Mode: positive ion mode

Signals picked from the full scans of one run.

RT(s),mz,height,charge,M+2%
974,663.649,2.7e1,-,-
974,429.325,2.6e1,-,-
974,527.427,1.1e1,-,-
975,609.620,3.4e1,-,-
975,680.694,2.6e1,-,-
975,611.639,2.5e1,-,-
975,689.669,2.1e1,-,-
975,391.293,2.0e1,-,-
975,457.333,1.6e1,-,-
975,646.625,4.6e1,-,-
975,526.531,3.3e1,-,-
975,546.511,2.3e1,-,-
975,549.516,2.2e1,-,-
975,102.129,2.0e1,-,-
975,339.350,1.5e1,-,-
975,511.505,1.5e1,-,-
975,453.791,1.5e1,-,-
975,115.966,1.4e1,-,-
976,536.511,4.3e1,-,-
976,644.615,3.8e1,-,-
976,661.652,2.7e1,-,-
976,542.575,1.9e1,-,-
976,407.333,1.8e1,-,-
976,250.185,1.5e1,-,-
976,554.571,4.7e1,-,-
976,588.552,4.3e1,-,-
976,690.669,3.9e1,-,-
976,217.108,2.3e1,-,-
976,223.995,2.2e1,-,-
977,357.272,3.1e1,-,-
977,504.439,1.6e1,-,-
977,716.556,1.3e1,-,-
977,648.641,4.7e1,-,-
977,629.570,3.3e1,-,-
977,686.652,3.3e1,-,-
977,570.474,2.3e1,-,-
977,658.507,1.8e1,-,-
977,490.433,1.6e1,-,-
977,170.097,1.2e1,-,-
978,596.615,4.8e1,-,-
978,607.601,4.4e1,-,-
978,602.559,4.0e1,-,-
978,577.546,3.9e1,-,-
978,565.544,3.4e1,-,-
978,677.673,2.6e1,-,-
978,385.295,2.5e1,-,-
978,613.534,2.4e1,-,-
978,599.538,2.1e1,-,-
978,520.485,2.1e1,-,-
978,327.243,1.6e1,-,-
978,485.387,1.6e1,-,-
978,105.959,1.5e1,-,-
978,513.521,1.1e1,-,-
978,147.935,1.0e1,-,-
978,478.451,9.1e0,-,-
978,660.628,3.7e1,-,-
978,146.987,3.5e1,-,-
978,313.240,2.6e1,-,-
978,663.465,2.2e1,-,-
978,484.389,2.0e1,-,-
978,284.916,1.0e1,-,-
979,593.578,4.4e1,-,-
979,610.617,4.3e1,-,-
979,619.587,4.1e1,-,-
979,609.608,3.5e1,-,-
979,336.323,3.0e1,-,-
979,498.505,2.9e1,1,-
979,600.554,2.6e1,-,-
979,103.960,2.6e1,-,-
979,570.593,2.1e1,-,-
979,758.746,1.0e1,-,-
979,408.370,8.5e0,-,-
979,636.642,4.7e1,-,-
979,554.564,4.4e1,-,-
979,399.320,2.6e1,-,-
979,703.667,2.6e1,-,-
979,629.576,2.2e1,-,-
979,457.345,1.4e1,-,-
980,579.556,3.8e1,-,-
980,631.588,3.8e1,-,-
980,597.618,3.0e1,-,-
980,720.727,2.1e1,-,-
980,740.688,1.4e1,-,-
980,490.416,1.2e1,-,-
980,510.502,3.9e1,-,-
980,184.992,3.3e1,-,-
980,678.672,3.2e1,-,-
980,534.497,3.2e1,-,-
980,508.486,3.1e1,-,-
980,635.633,3.0e1,-,-
980,525.524,2.0e1,-,-
980,529.404,1.9e1,-,-
980,186.989,1.7e1,-,-
980,468.461,1.5e1,-,-
980,693.715,1.4e1,-,-
980,503.440,1.0e1,-,-
981,624.645,4.4e1,-,-
981,621.606,4.3e1,-,-
981,670.621,2.8e1,-,-
981,839.509,2.8e1,-,-
981,598.621,2.2e1,-,-
981,840.498,1.2e1,-,-
981,583.505,1.2e1,-,-
981,588.557,3.9e1,-,-
981,672.644,3.3e1,-,-
981,676.681,3.3e1,-,-
981,649.632,3.0e1,-,-
981,696.644,1.8e1,-,-
981,710.650,1.5e1,-,-
981,724.667,1.3e1,-,-
981,650.460,8.1e0,-,-
982,554.554,4.4e1,-,-
982,658.625,4.1e1,-,-
982,674.663,3.5e1,-,-
982,617.577,2.5e1,-,-
982,698.635,2.3e1,-,-
982,720.702,2.1e1,-,-
982,685.643,2.0e1,-,-
982,595.607,3.7e1,-,-
982,629.567,3.3e1,-,-
982,526.535,2.9e1,-,-
982,659.615,2.4e1,-,-
982,601.547,2.4e1,-,-
982,549.517,2.4e1,-,-
982,616.457,1.2e1,-,-
983,581.584,4.2e1,-,-
983,522.498,3.0e1,-,-
983,589.550,2.7e1,-,-
983,659.572,2.5e1,-,-
983,555.576,2.1e1,-,-
983,763.523,2.0e1,-,-
983,506.462,1.8e1,-,-
983,713.611,1.4e1,-,-
983,665.661,2.4e1,-,-
983,688.680,2.4e1,-,-
983,558.498,2.3e1,-,-
983,587.531,2.3e1,-,-
983,506.470,2.0e1,-,-
984,628.576,4.1e1,-,-
984,579.564,4.1e1,-,-
984,553.547,3.7e1,-,-
984,635.619,3.2e1,-,-
984,656.613,2.5e1,-,-
984,494.484,2.0e1,-,-
984,519.467,1.9e1,-,-
984,112.091,1.9e1,-,-
984,715.199,1.6e1,-,-
984,492.454,1.4e1,-,-
984,536.523,4.7e1,-,-
984,570.602,2.1e1,-,-
985,548.517,3.8e1,-,-
985,575.527,3.4e1,-,-
985,560.513,3.2e1,-,-
985,706.715,3.0e1,-,-
985,413.265,2.1e1,-,-
985,523.507,2.0e1,-,-
985,599.538,1.9e1,-,-
985,273.173,1.8e1,-,-
985,507.472,1.7e1,-,-
985,327.252,1.4e1,-,-
985,554.568,4.6e1,-,-
985,605.587,4.0e1,-,-
985,313.237,2.5e1,-,-
985,597.633,1.7e1,-,-
985,371.287,1.6e1,-,-
985,250.182,1.3e1,-,-
986,644.602,4.2e1,-,-
986,522.494,3.6e1,-,-
986,619.596,3.3e1,-,-
986,487.364,2.8e1,-,-
986,637.648,2.4e1,-,-
986,537.516,2.4e1,-,-
986,136.026,1.7e1,-,-
986,408.355,1.5e1,-,-
986,358.275,1.0e1,-,-
986,609.616,3.7e1,-,-
986,645.608,3.6e1,-,-
986,601.536,3.4e1,-,-
986,546.497,3.1e1,-,-
986,688.675,3.0e1,-,-
986,533.484,2.7e1,-,-
986,702.693,2.4e1,-,-
986,498.509,2.1e1,-,-
986,584.499,1.8e1,-,-
986,561.503,1.8e1,-,-
986,703.669,1.8e1,-,-
986,141.964,1.4e1,-,-
986,726.681,1.2e1,-,-
987,524.526,4.2e1,1,-
987,614.543,3.7e1,-,-
987,539.540,2.7e1,-,-
987,788.630,1.8e1,-,-
987,569.470,1.2e1,-,-
987,380.345,1.0e1,-,-
987,113.015,9.1e0,-,-
987,603.553,3.7e1,-,-
987,642.601,3.0e1,-,-
987,567.573,2.8e1,-,-
987,494.465,2.0e1,-,-
987,186.981,2.0e1,-,-
